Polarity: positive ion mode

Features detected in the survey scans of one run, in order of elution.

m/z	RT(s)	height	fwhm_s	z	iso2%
158.004	563	1.7e1	5	-	-
117.954	563	1.5e1	7	-	-
143.957	563	1.3e1	5	-	-
258.888	563	1.1e1	4	-	-
114.015	563	3.0e0	3	-	-
127.959	564	4.3e0	5	-	-
102.037	564	3.3e0	5	-	-
109.517	564	3.0e0	6	-	-
159.967	564	1.4e1	4	-	-
139.984	565	2.0e1	4	-	-
101.010	565	3.0e0	5	-	-
102.027	566	7.1e0	5	-	-
271.916	566	3.0e0	5	-	-
115.967	566	2.4e1	4	-	-
169.977	566	2.3e1	5	-	-
130.008	566	6.1e0	2	-	-
282.914	566	3.0e0	4	-	-
100.015	567	8.1e0	5	-	-
163.991	567	5.0e0	3	-	-
111.981	567	2.2e1	6	-	-
159.969	568	1.5e1	5	-	-
127.975	568	5.1e0	4	-	-
182.198	568	3.0e0	3	-	-
110.018	568	3.2e1	28	-	-
158.003	568	1.6e1	5	-	-
114.971	568	9.2e0	10	-	-
109.026	568	3.0e0	4	-	-
156.971	569	1.6e1	6	-	-
153.953	570	5.1e0	5	-	-
165.981	571	6.7e0	4	-	-
236.947	571	6.1e0	4	-	-
145.935	571	1.7e1	6	-	-
127.971	571	6.1e0	4	-	-
143.963	572	1.9e1	4	-	-
130.006	572	7.4e0	4	-	-
102.127	572	5.1e0	9	-	-
114.080	573	4.7e0	4	-	-
115.967	573	2.0e1	3	-	-
113.019	574	1.5e1	7	-	-
102.123	574	3.0e0	6	-	-
111.516	575	1.6e1	5	-	-
143.956	575	1.5e1	3	-	-
169.975	575	1.6e1	7	-	-
112.518	575	1.2e1	9	-	-
126.960	575	1.1e1	5	-	-
117.931	575	5.1e0	6	-	-
258.883	576	1.1e1	5	-	-
187.956	576	4.1e0	3	-	-
125.984	577	5.1e0	5	-	-
159.969	577	1.5e1	5	-	-
115.965	578	1.7e1	4	-	-
363.807	578	3.0e0	4	-	-
116.976	579	3.0e0	4	-	-
246.874	579	4.7e0	4	-	-
101.507	580	3.0e0	6	-	-
102.014	581	8.1e0	5	-	-
111.986	581	1.6e1	4	-	-
100.014	581	6.1e0	4	-	-
182.975	582	1.9e1	4	-	-
149.953	582	6.1e0	6	-	-
241.889	583	2.1e1	4	-	-
184.984	584	2.2e1	3	-	-
154.991	584	1.8e1	5	-	-
112.519	585	1.2e1	6	-	-
258.891	585	1.2e1	5	-	-
101.510	585	8.1e0	3	-	-
241.885	585	2.2e1	8	-	-
156.972	585	1.7e1	6	-	-
303.889	585	9.9e0	7	-	-
171.993	586	1.6e1	14	-	-
165.993	586	1.2e1	6	-	-
110.523	586	9.1e0	6	-	-
158.002	587	1.4e1	6	-	-
114.972	587	6.9e0	6	-	-
187.957	587	5.1e0	5	-	-
286.887	587	4.1e0	4	-	-
114.012	587	3.5e0	5	-	-
131.968	587	4.1e0	4	-	-
293.210	588	6.1e0	4	-	-
155.978	588	6.1e0	4	-	-
112.960	589	1.2e1	2	-	-
137.971	589	6.6e0	4	-	-
262.867	590	5.5e0	6	-	-
169.980	591	2.0e1	4	-	-
102.017	591	8.4e0	3	-	-
523.245	591	3.0e0	3	-	-
156.964	592	1.1e1	6	-	-
101.507	592	5.1e0	3	-	-
156.987	592	1.5e1	4	-	-
258.887	592	1.1e1	3	-	-
115.965	593	2.3e1	10	-	-
158.003	593	1.5e1	6	-	-
159.966	593	1.3e1	11	-	-
149.954	594	9.2e0	3	-	-
113.019	594	1.2e1	8	-	-
223.992	594	1.0e1	4	-	-
102.096	594	6.1e0	3	-	-
110.018	595	3.8e1	30	-	-
153.950	595	3.0e0	5	-	-
130.005	596	1.0e1	5	-	-
109.024	596	4.1e0	4	-	-
139.990	596	2.2e1	11	-	-
112.517	596	1.3e1	6	-	-
139.020	597	3.9e0	3	-	-
415.210	598	2.3e1	3	-	-
140.957	598	6.1e0	4	-	-
149.948	598	8.2e0	4	-	-
100.013	598	8.1e0	7	-	-
185.986	598	4.1e0	3	-	-
169.986	599	1.4e1	3	-	-
153.981	599	9.1e0	5	-	-
111.115	599	3.0e0	6	-	-
147.932	599	3.0e0	3	-	-
126.963	599	5.3e0	7	-	-
131.970	599	5.1e0	8	-	-
139.992	600	2.3e1	4	-	-
158.006	600	1.8e1	3	-	-
111.985	600	1.6e1	5	-	-
145.936	600	1.1e1	5	-	-
236.935	600	8.0e0	6	-	-
114.016	600	4.1e0	5	-	-
137.988	600	3.0e0	4	-	-
111.519	601	1.8e1	16	-	-
165.987	601	9.1e0	4	-	-
160.979	601	4.1e0	7	-	-
102.134	601	3.0e0	4	-	-
117.947	601	1.1e1	4	-	-
243.888	601	9.1e0	3	-	-
145.960	602	1.6e1	3	-	-
112.962	602	1.6e1	3	-	-
111.963	602	9.2e0	3	-	-
347.292	602	6.1e0	4	-	-
101.963	602	4.1e0	3	-	-
156.968	603	1.5e1	7	-	-
241.889	603	2.3e1	7	-	-
135.111	603	7.1e0	4	-	-
293.219	604	4.1e0	6	-	-
184.984	604	2.9e1	3	-	-
137.969	604	4.5e0	2	-	-
259.899	605	6.1e0	3	-	-
163.993	605	5.1e0	5	-	-
140.965	605	6.5e0	4	-	-
153.983	605	6.1e0	6	-	-
158.003	606	1.9e1	6	-	-
145.933	606	1.5e1	5	-	-
182.981	607	1.7e1	5	-	-
107.079	607	3.0e0	4	-	-
360.310	607	1.2e1	3	-	-
112.519	607	1.2e1	8	-	-
139.991	608	2.8e1	5	-	-
176.967	608	8.1e0	2	-	-
367.644	609	8.1e0	3	-	-
171.993	609	1.2e1	3	-	-
677.364	609	1.1e1	6	-	-
114.969	609	7.1e0	4	-	-
102.123	609	3.0e0	3	-	-
112.959	610	1.5e1	8	-	-
700.337	610	1.0e1	6	-	-
187.980	610	3.0e0	2	-	-
381.260	610	1.5e1	5	-	-
100.011	611	1.5e1	7	-	-
460.259	611	1.2e1	4	-	-
446.246	611	6.1e0	4	-	-
568.252	611	5.1e0	3	-	-
337.241	611	2.3e1	5	-	-
111.520	611	2.3e1	26	-	-
694.401	612	2.8e1	10	-	-
368.151	612	1.7e1	4	-	-
135.116	612	1.1e1	9	-	-
223.991	612	6.1e0	5	-	-
242.893	612	5.1e0	4	-	-
149.960	612	1.1e1	4	-	-
200.005	612	6.1e0	6	-	-
130.969	613	4.0e1	4	1	-
354.282	613	1.9e1	5	-	-
367.654	613	1.0e1	4	-	-
285.219	613	4.1e0	5	-	-
377.315	613	4.1e0	4	-	-
497.316	614	2.5e1	5	-	-
141.958	614	3.6e1	4	-	-
730.288	614	2.8e1	6	-	-
154.995	614	1.7e1	8	-	-
158.006	614	1.7e1	10	-	-
117.962	614	1.1e1	5	-	-
369.154	614	7.1e0	2	-	-
731.308	615	1.1e1	3	-	-
140.992	615	9.1e0	5	-	-
199.994	615	7.1e0	6	-	-
695.401	615	1.2e1	9	-	-
498.301	615	9.1e0	4	-	-
477.277	616	1.5e1	6	-	-
360.316	616	1.3e1	10	-	-
102.008	616	5.1e0	5	-	-
406.188	616	4.1e0	2	-	-
184.985	617	2.4e1	10	-	-
390.319	617	2.0e1	4	-	-
112.521	617	1.4e1	4	-	-
337.247	617	1.4e1	3	-	-
171.985	617	9.0e0	3	-	-
130.968	618	4.0e1	17	-	-
171.140	618	3.0e0	5	-	-
128.951	619	3.9e1	37	-	-
335.259	619	1.1e1	3	-	-
617.258	619	6.1e0	5	-	-
127.967	619	6.1e0	5	-	-
111.983	620	2.2e1	11	-	-
112.954	620	1.3e1	7	-	-
110.971	620	4.1e0	3	-	-
159.970	620	1.6e1	5	-	-
153.982	621	9.5e0	6	-	-
169.981	621	1.5e1	4	-	-
191.179	621	1.1e1	9	-	-
153.129	621	6.1e0	3	-	-
410.784	621	6.1e0	2	-	-
367.641	621	6.1e0	3	-	-
346.296	622	3.0e1	5	-	-
366.138	622	9.1e0	4	-	-
253.218	622	5.1e0	4	-	-
415.189	622	3.0e0	3	-	-
102.131	622	5.1e0	4	-	-
111.518	623	2.3e1	5	-	-
376.327	623	4.1e0	6	-	-
101.005	624	3.0e0	3	-	-
199.183	624	3.0e0	3	-	-
143.956	625	1.9e1	8	-	-
569.249	625	9.1e0	4	-	-
142.954	625	4.1e0	5	-	-
184.987	626	2.0e1	5	-	-
171.994	626	1.3e1	7	-	-
114.009	626	5.3e0	4	-	-
151.096	626	3.0e0	4	-	-
100.511	626	2.3e1	5	-	-
199.984	626	7.4e0	3	-	-
110.019	627	3.4e1	15	-	-
184.982	627	2.1e1	8	-	-
149.949	627	7.1e0	5	-	-
112.115	627	3.0e0	6	-	-
112.518	627	1.6e1	11	-	-
125.991	627	3.2e0	4	-	-
659.368	628	2.4e1	7	-	-
366.660	628	8.1e0	4	-	-
125.967	628	3.0e0	3	-	-
261.228	628	2.3e1	5	-	-
696.381	628	7.9e0	3	-	-
139.987	629	3.0e1	16	-	-
158.000	629	1.5e1	6	-	-
595.289	629	1.0e1	3	-	-
110.519	629	7.3e0	8	-	-
100.010	629	1.1e1	5	-	-
112.514	629	9.8e0	7	-	-
204.964	629	5.1e0	4	-	-
135.116	629	5.1e0	5	-	-
367.144	630	3.8e1	9	-	-
732.290	630	1.8e1	3	-	-
113.017	630	1.4e1	10	-	-
705.824	630	5.3e0	5	-	-
497.317	630	2.5e1	6	-	-
368.149	630	1.8e1	5	-	-
165.978	630	1.1e1	4	-	-
154.989	631	1.8e1	9	-	-
381.266	631	1.1e1	5	-	-
101.509	631	6.1e0	2	-	-
139.029	631	4.1e0	4	-	-
110.514	631	4.1e0	8	-	-
366.357	631	3.0e0	5	-	-
492.270	632	1.5e1	2	-	-
117.956	632	1.4e1	4	-	-
702.336	632	5.8e0	5	-	-
497.309	632	2.3e1	4	-	-
140.995	632	1.8e1	17	-	-
101.075	632	8.1e0	3	-	-
110.978	632	3.0e0	5	-	-
111.984	633	2.0e1	5	-	-
101.009	633	7.1e0	9	-	-
276.200	633	6.1e0	3	-	-
102.513	633	2.0e0	3	-	-
112.514	633	1.5e1	6	-	-
158.004	633	1.5e1	6	-	-
286.128	633	5.1e0	4	-	-
288.629	633	3.0e0	5	-	-
167.983	633	3.0e0	4	-	-
144.988	634	6.1e0	2	-	-
407.807	634	2.0e0	4	-	-
452.241	634	1.1e1	5	-	-
112.956	635	1.1e1	4	-	-
303.882	635	7.3e0	7	-	-
596.302	635	3.0e0	4	-	-
110.017	636	3.5e1	13	-	-
115.966	636	2.2e1	7	-	-
182.991	636	1.3e1	6	-	-
102.029	636	9.0e0	5	-	-
116.973	636	3.0e0	4	-	-
111.979	636	1.9e1	3	-	-
355.262	637	3.0e0	3	-	-
477.278	637	3.4e1	5	-	-
143.959	637	2.3e1	11	-	-
130.968	638	3.7e1	5	-	-
159.964	638	1.6e1	6	-	-
130.002	638	7.1e0	2	-	-
139.988	639	3.6e1	29	-	-
731.283	639	2.0e1	3	-	-
258.886	639	1.5e1	5	-	-
366.136	639	1.0e1	3	-	-
282.228	639	5.3e0	3	-	-
243.216	639	3.0e0	5	-	-
185.986	639	3.0e0	3	-	-
156.976	640	1.5e1	4	-	-
112.519	640	1.3e1	7	-	-
114.015	640	7.1e0	2	-	-
110.523	640	6.1e0	3	-	-
285.125	640	6.1e0	4	-	-
696.407	640	5.5e0	2	-	-
129.956	640	3.0e0	4	-	-
241.888	641	2.1e1	12	-	-
113.012	641	1.3e1	3	-	-
101.071	641	9.1e0	5	-	-
477.285	641	1.6e1	4	-	-
182.185	641	5.1e0	6	-	-
115.964	642	2.5e1	8	-	-
110.519	642	4.1e0	5	-	-
568.251	642	3.0e0	4	-	-
111.982	643	1.6e1	11	-	-
660.341	643	4.1e0	4	-	-
130.010	643	8.1e0	5	-	-
100.009	643	8.1e0	14	-	-
103.952	643	3.0e0	4	-	-
127.965	644	3.0e0	3	-	-
110.019	644	3.9e1	11	-	-
112.963	644	1.4e1	4	-	-
153.982	644	1.3e1	4	-	-
114.973	644	7.1e0	5	-	-
515.300	644	7.1e0	4	-	-
130.967	645	4.0e1	18	-	-
241.882	645	2.1e1	3	-	-
117.959	645	1.1e1	6	-	-
102.019	646	1.1e1	2	-	-
275.890	646	5.1e0	3	-	-
149.948	646	5.1e0	4	-	-
100.511	646	3.1e1	4	-	-
694.412	646	3.1e1	5	-	-
101.068	646	7.1e0	6	-	-
649.237	646	6.1e0	3	-	-
285.124	646	4.1e0	6	-	-
143.962	647	2.2e1	14	-	-
158.005	647	1.4e1	4	-	-
492.262	647	9.1e0	6	-	-
261.218	647	1.5e1	5	-	-
595.291	648	1.0e1	7	-	-
368.152	648	7.1e0	4	-	-
262.231	648	4.1e0	6	-	-
109.018	648	3.0e0	6	-	-
182.187	648	5.1e0	5	-	-
110.021	649	3.3e1	11	-	-
114.969	649	8.1e0	3	-	-
314.930	649	3.0e0	3	-	-
101.073	650	1.3e1	3	-	-
303.894	650	5.1e0	4	-	-
102.036	650	6.2e0	4	-	-
171.995	651	1.0e1	6	-	-
138.986	651	8.2e0	5	-	-
143.056	651	3.0e0	3	-	-
137.978	651	3.0e0	3	-	-
141.962	652	4.1e1	5	-	-
279.240	652	5.3e0	5	-	-
158.001	653	1.4e1	5	-	-
100.012	653	1.2e1	5	-	-
215.886	653	3.0e0	4	-	-
100.510	654	3.1e1	5	-	-
140.994	654	1.9e1	13	-	-
154.989	654	1.9e1	6	-	-
171.987	654	7.1e0	4	-	-
111.520	655	2.1e1	6	-	-
169.972	655	1.4e1	6	-	-
430.892	655	6.2e0	4	-	-
111.980	655	1.4e1	5	-	-
130.006	655	9.1e0	11	-	-
149.025	655	6.1e0	5	-	-
146.976	655	4.1e0	4	-	-
469.235	656	9.1e0	4	-	-
128.954	656	3.1e1	4	-	-
184.980	656	2.6e1	4	-	-
348.158	656	6.1e0	3	-	-
494.319	657	7.1e0	4	-	-
184.986	657	2.8e1	5	-	-
115.966	658	1.8e1	5	-	-
487.241	658	2.7e1	5	-	-
117.963	658	9.1e0	3	-	-
101.013	658	6.1e0	4	-	-
317.207	658	3.1e0	5	-	-
100.965	658	3.0e0	3	-	-
141.959	659	4.0e1	8	-	-
153.983	659	9.5e0	3	-	-
112.521	659	1.3e1	6	-	-
558.182	660	1.2e1	5	-	-
139.022	660	4.1e0	4	-	-
110.018	661	3.9e1	7	-	-
128.951	661	2.9e1	3	-	-
111.521	661	2.4e1	4	-	-
112.955	661	1.2e1	3	-	-
131.970	661	5.1e0	4	-	-
